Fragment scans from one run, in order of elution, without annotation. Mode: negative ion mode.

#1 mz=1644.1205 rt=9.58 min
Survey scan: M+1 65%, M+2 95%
327.2332 100
255.2332 97
301.2186 84
269.2494 77
329.2460 55
778.5471 44
301.6554 35
702.2178 31
283.2427 27
331.2616 25
790.5397 24
181.1224 21
257.2271 19
586.9656 19

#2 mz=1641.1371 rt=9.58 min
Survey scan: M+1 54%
327.2336 100
255.2329 72
283.2417 32
328.2338 30
712.3885 26
774.5496 20
775.5560 20
464.3159 20
790.5414 19
256.2360 11
556.0315 11
791.5569 10
168.0426 10
284.2460 10

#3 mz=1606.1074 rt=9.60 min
255.2332 100
277.2175 79
327.2346 46
218.9912 27
790.5468 21
740.5291 18
283.2416 16
219.0167 16
224.0677 11
306.8257 10
743.8359 10
363.4756 10
180.6357 10
131.1417 9

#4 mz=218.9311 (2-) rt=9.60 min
174.9899 100
198.9993 60
178.9924 60
198.9817 35
170.9870 32
60.5826 25
190.9920 24
143.3282 19
175.0367 19
160.2558 16
171.0026 15
132.9911 15
70.1621 13
57.4267 13

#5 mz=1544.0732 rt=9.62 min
277.2177 100
279.2332 84
281.2491 67
255.2328 18
738.5120 14
140.0109 9
301.6583 9
196.0380 7
478.2896 5
301.2152 5
702.2919 4

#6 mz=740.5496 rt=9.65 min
288.2932 100
277.2180 38
241.2175 38
278.2216 21
282.2527 16
281.2492 16
255.2333 15
279.2283 15
152.9955 10
280.2371 10
740.5474 9
78.9580 9
283.2567 6
60.9343 5

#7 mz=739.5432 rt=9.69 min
277.2180 100
281.2491 80
278.2212 75
287.2867 70
282.2523 70
241.2165 39
288.2937 26
140.0111 16
78.9581 14
279.2340 10
280.2364 10
152.9949 9
196.0389 7
702.0110 6

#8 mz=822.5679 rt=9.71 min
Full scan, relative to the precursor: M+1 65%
279.2335 100
335.2604 40
327.2325 15
78.9582 13
160.8418 11
60.9312 10
283.2426 8
281.2497 7
168.0427 6
701.5677 6
152.9953 5
224.0694 5

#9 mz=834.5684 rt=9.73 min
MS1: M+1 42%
327.2342 100
78.9580 62
60.9356 44
152.9949 44
281.2498 38
283.2408 37
464.3155 31
283.2704 22
702.0618 19
774.5457 18
282.2508 16
284.2937 15

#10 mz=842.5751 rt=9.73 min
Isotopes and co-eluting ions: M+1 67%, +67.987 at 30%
307.2646 100
327.2330 44
283.2426 25
78.9581 24
168.0427 15
224.0695 13
329.2497 11
60.9334 11
60.9300 11
305.2489 10
59.0128 9
702.3748 6
303.2332 6
105.1258 6

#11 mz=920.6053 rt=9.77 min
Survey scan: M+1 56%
303.2333 100
349.2759 71
301.7096 10
702.1563 7
78.9582 7
703.1248 6
259.2430 6
168.0422 6
205.1960 5
224.0679 5
268.8355 5
159.9445 5
202.8434 4

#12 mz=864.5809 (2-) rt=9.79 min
269.2485 100
327.2304 40
436.0238 27
283.2396 26
701.5022 25
701.3780 24
166.3888 21
435.0167 20
335.4935 19
202.1852 18
172.0847 18

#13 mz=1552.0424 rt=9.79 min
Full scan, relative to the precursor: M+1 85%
327.2339 100
281.2487 90
255.2333 79
283.2428 43
710.4070 28
301.6529 23
140.0115 23
788.5280 15
279.2321 15
196.0383 14
452.2778 12
478.2971 11
762.5173 11
288.2920 10

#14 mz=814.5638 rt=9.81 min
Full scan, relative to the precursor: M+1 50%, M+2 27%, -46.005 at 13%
277.2179 100
269.2498 75
279.2328 28
267.2340 21
710.0155 17
255.2345 16
60.9409 15
754.5266 14
305.2494 13
78.9581 12
709.8589 11
327.2349 9
303.2325 8
665.5750 8

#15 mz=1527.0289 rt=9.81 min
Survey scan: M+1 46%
255.2335 100
327.2340 67
283.2407 26
328.2334 21
256.2343 19
452.2775 17
763.5099 14
140.0110 11
762.5150 9
701.8948 8
328.2744 7
1014.6035 7
283.2713 7
1042.9154 6

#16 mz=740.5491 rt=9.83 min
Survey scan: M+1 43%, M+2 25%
288.2931 100
241.2174 35
152.9956 11
740.5452 8
277.2188 5
60.9337 5
255.2337 5
301.7141 4

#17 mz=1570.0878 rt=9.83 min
327.2332 100
281.2493 71
255.2332 70
283.2434 43
788.5331 16
196.0381 11
140.0109 11
452.2830 9
762.5143 9
478.2956 7
198.0063 4
190.6770 4
640.0657 4

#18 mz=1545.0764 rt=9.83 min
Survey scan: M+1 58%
255.2331 100
327.2350 64
283.2408 30
256.2349 25
328.2359 18
762.5126 13
452.2803 11
763.5207 10
255.2050 9
140.0115 9
284.2457 9
702.4162 8
511.7209 8
281.2464 8

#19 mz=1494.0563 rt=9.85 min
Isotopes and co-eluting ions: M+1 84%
255.2332 100
327.2336 84
283.2434 40
281.2491 37
762.5079 18
140.0108 14
196.0377 10
452.2784 9
229.1960 6
478.2954 5
788.5300 5
301.7103 4
282.2516 4

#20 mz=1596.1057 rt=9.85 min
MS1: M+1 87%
281.2492 100
327.2333 87
255.2332 47
283.2430 37
269.2466 20
710.0683 18
788.5300 18
301.7083 16
253.2157 15
478.2927 11
140.0107 11
277.2152 8
303.2310 8
229.1949 8

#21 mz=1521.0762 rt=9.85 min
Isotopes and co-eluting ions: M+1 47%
281.2491 100
327.2335 94
255.2333 52
283.2441 43
328.2372 30
282.2501 23
140.0117 18
478.2954 15
703.6325 14
196.0377 14
789.5355 11
284.2455 10
763.5269 10
277.2184 8

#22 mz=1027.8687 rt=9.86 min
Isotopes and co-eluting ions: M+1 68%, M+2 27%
703.5452 100
699.6031 91
299.2622 64
778.0206 48
195.9608 43

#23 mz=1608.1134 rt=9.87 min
281.2493 100
303.2335 68
327.2339 57
255.2330 50
283.2413 23
766.5459 21
788.5305 13
140.0114 13
702.0970 9
478.2936 8
524.3568 6
259.2404 6
196.0379 6
480.3105 6

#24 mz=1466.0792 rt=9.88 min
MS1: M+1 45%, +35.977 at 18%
255.2333 100
327.2340 57
283.2440 28
328.2377 22
762.5104 20
256.2357 17
452.2800 15
763.5194 15
709.4420 13
140.0114 12
284.2462 9
196.0374 8
255.2051 6
1402.7915 5

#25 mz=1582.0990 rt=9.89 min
255.2336 100
327.2328 58
283.2444 25
762.5136 20
687.5521 16
710.5830 14
452.2783 14
688.5504 12
281.2477 9
168.0429 8
253.2159 6
196.0379 6
1383.1508 6
450.3971 6

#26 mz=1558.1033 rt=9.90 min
255.2331 100
303.2336 75
253.2175 68
281.2481 29
168.0430 24
766.5469 24
716.5277 20
327.2306 20
688.5516 12
301.2169 11
701.7745 10
687.5440 8
719.0007 8
689.5507 7

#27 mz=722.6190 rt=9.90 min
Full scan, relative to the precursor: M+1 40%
78.9581 100
168.0427 69
722.6185 38
302.2223 4

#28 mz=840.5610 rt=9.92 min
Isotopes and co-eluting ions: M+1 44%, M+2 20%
303.2336 100
357.2802 31
269.2488 17
140.0112 12
78.9582 11
295.2646 10
701.8628 9
60.9335 7
259.2438 7
60.9305 6
59.0128 6
277.2185 6
197.9627 5
196.0383 5

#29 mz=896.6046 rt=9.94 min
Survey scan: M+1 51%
279.2332 100
349.2763 35
301.7035 10
702.2581 7
78.9581 4

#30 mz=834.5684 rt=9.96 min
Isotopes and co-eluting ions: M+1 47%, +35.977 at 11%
327.2334 100
78.9580 48
283.2435 40
152.9947 36
281.2494 31
464.3129 27
60.9345 24
701.9070 18
60.9374 14
168.0425 14
182.8346 13
427.7842 13
579.2375 12
62.8863 11

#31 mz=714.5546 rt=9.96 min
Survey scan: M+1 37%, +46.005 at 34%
59.0128 100
89.0234 92
101.0234 46
71.0128 38
119.0340 25
534.4888 20
60.9348 12
701.9777 11
113.0235 11
280.2657 10
225.2231 7
574.1991 5
85.0283 5
545.0148 5

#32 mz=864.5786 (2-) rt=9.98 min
269.2494 100
327.2342 61
804.5615 31
301.7063 29
283.2409 23
651.0538 16
701.5639 15
701.7156 14
436.0251 14
183.6533 11
345.0732 10
738.1423 10
742.3788 10
1640.2115 10

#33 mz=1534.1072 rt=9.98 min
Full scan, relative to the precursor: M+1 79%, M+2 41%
255.2334 100
253.2174 62
279.2334 51
716.5270 20
742.5424 17
281.2474 10
269.2472 9
168.0428 7
301.2162 7
710.4008 5
480.3087 5
279.2017 4

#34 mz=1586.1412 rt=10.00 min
279.2335 100
281.2490 40
255.2334 38
742.5410 14
768.5578 13
168.0435 5

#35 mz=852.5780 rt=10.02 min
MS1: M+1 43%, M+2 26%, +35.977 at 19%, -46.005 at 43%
303.2345 100
281.2476 75
255.2329 62
329.2502 52
60.9378 27
60.9348 21
301.2139 18
62.9053 17
701.4917 17
78.9576 17
112.8806 16
679.3810 16
128.8463 16
212.9725 15

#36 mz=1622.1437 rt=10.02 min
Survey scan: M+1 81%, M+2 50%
279.2334 100
255.2335 64
269.2497 53
327.2327 39
804.5563 28
742.5475 28
283.2410 18
711.6489 13
640.7982 6
224.0672 6
1033.2532 6
168.0430 5
281.2458 5
237.2539 5

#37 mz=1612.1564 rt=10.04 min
279.2336 100
281.2494 71
768.5568 24
701.7017 4
255.2315 4

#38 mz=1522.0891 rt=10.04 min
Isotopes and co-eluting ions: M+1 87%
303.2332 100
281.2491 52
255.2333 41
279.2333 15
764.5299 12
259.2421 9
140.0113 8
241.2167 8
738.5138 7
329.2489 7
275.2008 6
196.0377 6
704.5317 4

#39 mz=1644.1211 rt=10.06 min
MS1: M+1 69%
283.2646 100
885.5535 67
886.5565 65
241.0130 63
303.2338 41
152.9952 33
284.2652 20
223.0002 17
709.5618 15
419.2541 13
581.3099 12
304.2342 10
259.2425 8
311.6903 6

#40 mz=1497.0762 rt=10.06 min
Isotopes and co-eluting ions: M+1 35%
303.2337 100
255.2332 68
304.2375 35
256.2354 15
738.5175 14
283.2628 12
275.2009 11
140.0116 11
739.5159 11
452.2790 8
259.2428 8
196.0381 6
701.8153 5
255.2052 5

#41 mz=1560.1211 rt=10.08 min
279.2336 100
255.2334 49
742.5400 21
269.2489 19
327.2341 7
776.5282 6
710.2646 5
303.2321 5
281.2470 5
1355.0503 4

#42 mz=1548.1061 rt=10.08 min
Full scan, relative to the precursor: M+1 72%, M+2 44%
303.2334 100
281.2492 92
255.2335 26
329.2486 24
279.2340 22
764.5236 18
241.2155 10
219.0110 10
140.0121 9
259.2422 8
196.0376 8
478.2932 7
218.9851 7
768.5498 6

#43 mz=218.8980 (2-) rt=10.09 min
174.9895 100
198.9997 63
178.9922 49
198.9817 41
170.9870 28
175.0373 26
190.9922 24
60.9418 18
154.9913 16
60.9449 15
132.9891 14
171.0037 12
134.5110 11
135.0249 11

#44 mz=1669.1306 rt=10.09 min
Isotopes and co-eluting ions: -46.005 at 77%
885.5533 100
283.2644 90
241.0122 53
303.2345 47
152.9953 26
581.3106 12
419.2561 12
222.9998 10
301.6595 10
297.0352 7
259.0204 7
701.7355 7
283.2320 6
147.9823 5

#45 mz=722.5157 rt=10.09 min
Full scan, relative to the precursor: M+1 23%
78.9580 100
277.2178 75
168.0426 61
301.2181 40
303.2335 26
279.2342 13
152.9950 10
438.3015 10
60.9318 9
281.2482 8
257.2289 8
59.0128 7
255.2329 7
140.0111 7

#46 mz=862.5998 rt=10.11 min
60.9364 100
702.1935 64
213.0148 57
702.0753 49
356.0284 42
702.8123 42
72.9496 38
530.5765 38

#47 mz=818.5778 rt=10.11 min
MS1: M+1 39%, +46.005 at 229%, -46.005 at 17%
255.2334 100
281.2490 78
309.2805 55
279.2329 53
355.2651 41
301.2180 39
78.9584 29
60.9328 19
168.0429 16
257.2280 13
329.2495 12
59.0129 10
280.2365 9
702.0897 9

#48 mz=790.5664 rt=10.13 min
281.2489 100
329.2491 48
241.2174 36
253.2183 22
269.2493 16
255.2341 15
78.9580 13
267.2324 9
701.9821 8
140.0110 8
60.9351 7
285.2598 5
478.2856 5
196.0371 4

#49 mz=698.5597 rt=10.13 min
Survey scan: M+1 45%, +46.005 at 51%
59.0128 100
89.0235 80
71.0128 46
101.0234 39
119.0341 38
280.2645 26
536.5076 23
113.0238 23
255.2339 15
237.2232 15
60.9372 11
85.0282 10
301.7067 8
254.2490 6

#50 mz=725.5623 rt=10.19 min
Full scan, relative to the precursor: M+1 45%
78.9581 100
168.0427 74
725.5623 38

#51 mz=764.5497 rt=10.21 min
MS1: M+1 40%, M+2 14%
241.2173 100
255.2334 89
303.2341 48
281.2495 46
78.9582 14
140.0110 10
60.9358 9
301.2191 9
196.0395 7
283.2653 6
704.5245 6
168.0437 5
701.7244 5
284.1842 4

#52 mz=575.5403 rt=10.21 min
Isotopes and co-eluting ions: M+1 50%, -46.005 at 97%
215.1610 100
266.2495 60
215.1873 54
529.5324 41
240.2342 13
60.8864 12
80.0138 10
350.1706 10
282.2450 10
53.0836 9

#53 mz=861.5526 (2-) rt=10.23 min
283.2643 100
861.5604 87
215.3517 81
215.3758 76
279.2337 75
241.0125 51
152.9941 19
223.0013 18
434.0226 16
581.3040 14
649.0537 14
1426.8564 13
821.7012 13
215.4086 12

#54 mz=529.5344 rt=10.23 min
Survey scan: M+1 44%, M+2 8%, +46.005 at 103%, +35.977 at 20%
266.2496 100
223.2070 36
244.2666 29
529.5340 29
240.2340 21
270.2824 15
282.2450 14
241.2169 13
499.5221 10
481.5124 8
497.5084 6
273.2929 5
239.2383 5

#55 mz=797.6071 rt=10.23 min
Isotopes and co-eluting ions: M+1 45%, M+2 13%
288.2932 100
241.2177 36
60.9361 6
737.5861 5
78.9580 5
224.0702 4
702.1776 4

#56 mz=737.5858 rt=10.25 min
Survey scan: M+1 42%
288.2932 100
241.2175 36

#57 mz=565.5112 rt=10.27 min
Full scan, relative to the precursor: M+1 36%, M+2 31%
215.2487 100
215.2751 65
470.2883 14
327.6872 11

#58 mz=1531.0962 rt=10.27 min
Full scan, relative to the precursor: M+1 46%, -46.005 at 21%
327.2334 100
283.2437 45
328.2375 42
436.2827 37
746.5220 26
747.5302 22
269.2469 20
140.0111 16
710.1296 15
725.5658 15
709.9874 15
437.2852 14
284.2443 12
418.2776 12

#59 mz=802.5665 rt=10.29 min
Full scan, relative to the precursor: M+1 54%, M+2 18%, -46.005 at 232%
279.2337 100
255.2332 61
281.2467 30
295.2641 21
60.9381 17
253.2177 16
327.2333 12
701.8832 11
78.9582 9
307.0398 7
63.0298 6
56.9267 6

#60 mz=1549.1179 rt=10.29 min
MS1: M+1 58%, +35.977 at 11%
255.2336 100
283.2677 81
279.2338 79
269.2477 75
241.2177 64
277.2183 58
301.2180 57
327.2347 53
281.2469 50
301.6528 40
710.9653 32
280.2371 21
196.0381 19
140.0114 18

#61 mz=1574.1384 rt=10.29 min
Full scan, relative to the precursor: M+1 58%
281.2493 100
277.2176 97
283.2657 77
255.2332 68
279.2335 66
267.2339 59
241.2184 57
730.5491 32
768.5604 30
301.2150 25
305.2465 25
702.0181 23
168.0432 16
269.2479 14

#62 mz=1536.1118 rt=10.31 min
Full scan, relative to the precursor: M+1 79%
301.2180 100
283.2647 94
281.2491 72
255.2339 53
279.2335 50
241.2177 44
267.2334 44
764.5229 33
269.2479 28
257.2258 23
303.2311 22
710.2755 21
730.5480 17
140.0117 16

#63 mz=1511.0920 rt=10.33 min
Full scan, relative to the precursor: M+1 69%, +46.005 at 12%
283.2648 100
301.2176 84
302.2223 29
257.2286 22
284.2677 20
764.5305 14
140.0113 14
255.2315 13
765.5344 10
281.2477 10
196.0362 9
702.3358 9
279.2310 9
480.3127 8

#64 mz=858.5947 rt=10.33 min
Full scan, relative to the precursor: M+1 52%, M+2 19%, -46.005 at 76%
255.2331 100
335.2586 53
349.2764 32
329.2481 28
78.9581 12
112.9847 11
798.5597 9
702.4341 9
60.9356 8
60.9327 6
285.2628 5
168.0425 5

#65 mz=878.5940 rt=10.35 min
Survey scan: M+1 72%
283.2676 100
327.2337 57
168.0425 14
78.9582 11
329.2476 11
702.2917 9
281.2512 8
224.0703 7
152.9946 6
210.9104 6
836.8984 6

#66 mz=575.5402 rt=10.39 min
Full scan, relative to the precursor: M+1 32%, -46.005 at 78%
60.9379 100
266.2480 80
529.5357 50
268.2148 48
223.2060 47
268.2479 46

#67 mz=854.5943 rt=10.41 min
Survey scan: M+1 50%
331.2649 100
255.2334 83
303.2336 19
283.2650 17
277.2177 14
305.2479 13
60.9439 13
168.0427 13
711.2026 12
78.9582 12
711.0592 11
281.2504 11
309.2793 10
224.0702 10

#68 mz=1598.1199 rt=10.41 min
301.2178 100
283.2653 89
329.2493 78
255.2337 69
764.5233 36
257.2282 26
140.0115 21
285.2563 19
452.2777 11
196.0371 11
480.3109 10
281.2463 9
303.2305 7
701.6585 7

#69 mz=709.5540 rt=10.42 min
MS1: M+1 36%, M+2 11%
288.2932 100
241.2174 40

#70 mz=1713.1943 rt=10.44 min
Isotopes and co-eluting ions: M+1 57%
283.2686 100
327.2337 88
818.5762 40
819.5763 33
328.2360 29
284.2663 20
508.3428 14
168.0426 11
224.0698 10
701.8000 8
229.1943 7
850.5567 6
509.3462 6
1604.8982 6

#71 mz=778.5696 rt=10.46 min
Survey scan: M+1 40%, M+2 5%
255.2333 100
269.2498 37
303.2339 29
329.2491 28
241.2179 17
295.2637 17
78.9581 12
60.9382 11
718.5397 8
301.7092 7
331.2679 6
140.0120 5
702.2747 5
548.6187 5

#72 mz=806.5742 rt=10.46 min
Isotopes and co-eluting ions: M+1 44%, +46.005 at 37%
269.2492 100
329.2493 75
285.2586 24
78.9580 16
168.0429 15
255.2328 13
224.0698 12
279.2344 12
710.6039 11
303.2354 8
60.9434 8
295.2665 7
59.0129 6
710.4462 6

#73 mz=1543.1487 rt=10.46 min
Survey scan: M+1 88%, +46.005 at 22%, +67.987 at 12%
288.2932 100
241.2177 38
709.5485 9
287.2854 5
301.7072 5

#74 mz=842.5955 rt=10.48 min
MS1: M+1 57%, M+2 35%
305.2490 100
279.2336 65
269.2486 58
295.2648 33
281.2491 21
293.2483 16
60.9391 16
267.2335 13
702.1733 12
494.3212 9
277.2177 8

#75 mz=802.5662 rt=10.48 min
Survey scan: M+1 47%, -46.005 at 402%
279.2335 100
255.2329 52
327.2330 17
295.2647 16
78.9580 13
283.2438 12
281.2501 12
742.5410 9
253.2175 8
60.9385 7
701.9805 7
387.0291 4
383.7673 4

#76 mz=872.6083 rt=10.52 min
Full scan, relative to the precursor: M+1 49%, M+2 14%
255.2333 100
349.2753 44
78.9579 11
301.7038 7
168.0426 6
61.9872 5
349.2296 5
812.5750 5
60.9371 4
303.2342 4

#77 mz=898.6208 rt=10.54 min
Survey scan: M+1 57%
281.2491 100
349.2752 44
78.9582 8
702.0995 5
838.5938 4

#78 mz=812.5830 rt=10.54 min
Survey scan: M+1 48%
255.2332 100
349.2755 46
78.9581 8
168.0427 7

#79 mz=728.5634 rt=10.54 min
279.2335 100
281.2491 28
269.2491 27
267.2332 25
255.2338 8
78.9581 5
140.0113 5

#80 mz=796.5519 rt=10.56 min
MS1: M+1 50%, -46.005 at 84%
335.2598 100
281.2492 71
349.2746 11
78.9580 10
267.2335 7
255.2339 6
140.0111 6
701.4722 5
61.9873 5
60.9334 5
269.2495 4

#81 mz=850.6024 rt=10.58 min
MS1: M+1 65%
327.2343 100
283.2448 54
78.9583 38
255.2334 36
301.7065 29
60.9367 27
60.9396 20
480.3439 19
689.0908 18
59.0130 17
401.2708 16

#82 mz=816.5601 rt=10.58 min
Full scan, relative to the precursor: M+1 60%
309.2806 100
327.2347 48
281.2503 31
279.2342 28
283.2425 22
269.2492 21
140.0106 19
60.9378 17
78.9579 16
267.2335 15
196.0380 15
701.4779 8
255.2345 7
59.0127 7

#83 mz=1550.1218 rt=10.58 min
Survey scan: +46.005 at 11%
283.2682 100
327.2336 80
790.5405 25
710.2510 13
140.0117 13
480.3121 13
283.2348 11
196.0386 10
255.2318 10
281.2474 8
229.1957 5
327.1923 5
303.2318 5
309.2778 4

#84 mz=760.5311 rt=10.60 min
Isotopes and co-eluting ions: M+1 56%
327.2332 100
283.2436 71
450.2977 43
78.9581 42
281.2504 36
140.0110 28
196.0380 20
701.7876 19
432.2879 17
60.9373 16
59.0129 15
253.2531 14
233.8917 8
71.9977 7

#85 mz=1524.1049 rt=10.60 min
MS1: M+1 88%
283.2683 100
327.2336 74
790.5413 25
140.0112 11
480.3112 10
196.0378 8
255.2309 6
229.1956 5
327.1934 4

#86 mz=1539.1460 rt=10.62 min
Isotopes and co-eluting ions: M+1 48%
255.2332 100
281.2491 38
256.2370 22
282.2516 8
745.5652 6
744.5602 6
719.5482 6
718.5461 6
301.6537 6
710.7783 5
168.0427 4

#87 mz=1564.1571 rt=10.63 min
281.2491 100
255.2333 85
744.5593 26

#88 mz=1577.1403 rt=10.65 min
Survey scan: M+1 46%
283.2625 100
327.2335 89
328.2380 27
284.2662 24
480.3110 18
791.5464 18
309.2809 18
140.0114 17
790.5441 16
196.0376 10
710.2442 10
301.7094 9
281.2472 8
310.2811 7

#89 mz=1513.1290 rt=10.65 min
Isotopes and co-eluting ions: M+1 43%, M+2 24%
255.2334 100
256.2374 24
719.5448 10
718.5388 10

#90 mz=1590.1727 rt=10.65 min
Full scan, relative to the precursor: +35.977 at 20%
281.2492 100
255.2334 30
770.5723 13
744.5550 11
218.9982 8

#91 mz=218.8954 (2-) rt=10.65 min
174.9896 100
199.0002 58
198.9814 38
170.9876 30
178.9928 30
175.0381 27
60.5871 26
115.9200 19
122.5089 18
55.4723 17
87.9237 17
51.5779 16
116.4138 16
61.5499 15

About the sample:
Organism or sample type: Danio rerio
Mass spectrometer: Thermo Q Exactive HF-X Orbitrap
Study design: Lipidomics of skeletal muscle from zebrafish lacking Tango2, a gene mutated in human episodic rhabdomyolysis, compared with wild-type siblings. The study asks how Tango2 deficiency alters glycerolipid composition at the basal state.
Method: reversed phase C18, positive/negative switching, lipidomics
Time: 4 weeks
Genotype: tango2 mutant
Material: muscle
This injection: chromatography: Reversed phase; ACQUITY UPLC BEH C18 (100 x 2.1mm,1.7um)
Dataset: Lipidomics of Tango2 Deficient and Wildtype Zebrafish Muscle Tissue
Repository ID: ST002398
